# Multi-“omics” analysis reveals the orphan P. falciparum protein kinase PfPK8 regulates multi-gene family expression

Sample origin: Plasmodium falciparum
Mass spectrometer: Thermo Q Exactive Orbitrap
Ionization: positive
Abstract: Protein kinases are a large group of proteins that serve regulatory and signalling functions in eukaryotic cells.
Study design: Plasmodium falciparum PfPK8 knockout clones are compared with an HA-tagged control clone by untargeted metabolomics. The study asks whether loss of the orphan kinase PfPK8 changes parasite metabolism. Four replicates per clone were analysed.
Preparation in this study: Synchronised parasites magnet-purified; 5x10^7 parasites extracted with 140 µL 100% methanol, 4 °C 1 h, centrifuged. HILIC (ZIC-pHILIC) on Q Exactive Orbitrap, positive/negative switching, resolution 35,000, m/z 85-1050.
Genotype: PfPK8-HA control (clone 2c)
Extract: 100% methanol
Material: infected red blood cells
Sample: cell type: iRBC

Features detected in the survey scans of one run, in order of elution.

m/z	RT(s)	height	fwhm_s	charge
501.267	542	1.6e5	15	-
409.211	543	3.0e5	34	-
370.200	543	2.5e5	23	-
300.706	543	2.3e5	11	-
276.196	543	1.9e5	12	-
618.235	543	1.9e5	10	-
356.185	543	1.7e5	15	-
340.225	544	3.0e5	23	-
239.051	544	2.1e5	10	-
133.086	544	1.7e5	10	-
755.256	544	1.5e5	9	-
239.203	544	3.9e5	4	-
334.186	544	1.8e5	52	-
340.303	545	4.5e5	23	-
175.108	545	2.9e5	33	-
227.677	545	2.5e5	17	-
246.170	545	1.8e5	5	-
274.165	545	1.7e5	11	-
194.084	545	1.7e5	11	-
239.159	545	1.4e5	11	-
853.501	546	6.2e5	14	-
599.400	546	4.1e5	75	-
463.215	546	2.8e5	10	-
116.070	546	2.8e5	10	-
188.128	546	2.4e5	10	-
318.166	546	2.1e5	12	-
265.179	546	2.0e5	25	-
720.295	547	9.1e5	14	1
179.106	547	4.9e5	44	-
482.196	547	4.3e5	12	-
161.096	547	4.1e5	19	-
200.201	547	3.0e5	6	-
622.285	547	3.0e5	6	-
637.385	547	2.8e5	10	-
284.222	547	2.2e5	82	-
959.393	547	1.9e5	11	1
414.210	547	1.8e5	19	-
500.190	548	7.6e5	59	-
268.103	548	6.4e5	12	-
235.689	548	4.8e5	5	-
251.164	548	3.6e5	9	-
130.966	548	3.2e5	5	-
88.075	548	3.0e5	13	-
356.756	548	2.3e5	5	-
244.098	548	1.9e5	8	-
111.044	549	2.8e5	22	-
736.269	549	2.3e5	13	-
262.165	549	1.7e5	15	-
443.223	550	4.7e5	12	-
239.058	550	4.3e5	11	-
681.322	550	3.7e5	9	-
854.504	550	3.5e5	9	-
699.315	551	6.2e5	14	1
222.139	551	3.0e5	12	-
703.304	551	2.6e5	6	-
453.310	551	1.2e5	8	-
239.146	552	7.2e5	18	-
958.392	552	4.0e5	13	-
936.410	553	4.5e5	15	1
493.244	553	3.1e5	9	-
722.292	553	2.2e5	11	-
235.172	553	2.0e5	13	-
344.202	553	1.3e5	8	-
250.118	554	4.1e5	85	-
245.149	554	2.5e5	6	-
113.107	554	1.3e5	23	-
244.202	555	2.9e5	7	-
239.052	555	2.3e5	6	-
172.170	555	2.2e5	5	-
477.299	556	4.1e5	9	-
697.540	557	2.8e5	5	-
412.304	557	1.2e5	9	-
413.207	558	7.9e5	30	-
526.372	558	4.7e5	7	-
239.195	558	3.1e5	10	-
188.128	558	2.7e5	5	-
298.151	560	4.3e5	11	-
260.149	560	3.6e5	5	-
568.158	560	2.3e5	5	-
104.107	560	1.4e5	6	-
300.705	560	1.2e5	7	-
255.145	561	3.8e5	11	-
978.384	561	2.5e5	17	-
239.004	562	7.2e5	10	-
130.966	562	2.6e5	10	-
964.895	562	2.6e5	5	-
194.118	562	2.3e5	18	-
754.260	563	3.0e5	5	-
412.797	564	3.6e5	8	-
845.844	564	2.2e5	17	-
652.333	565	4.6e5	23	1
343.176	565	1.5e5	7	-
132.065	565	1.4e5	9	-
183.101	565	1.2e5	12	-
470.339	565	1.2e5	34	-
493.244	566	3.0e5	8	-
607.241	566	2.4e5	15	-
114.055	566	2.3e5	14	-
219.097	567	4.3e5	25	-
88.075	567	3.4e5	4	-
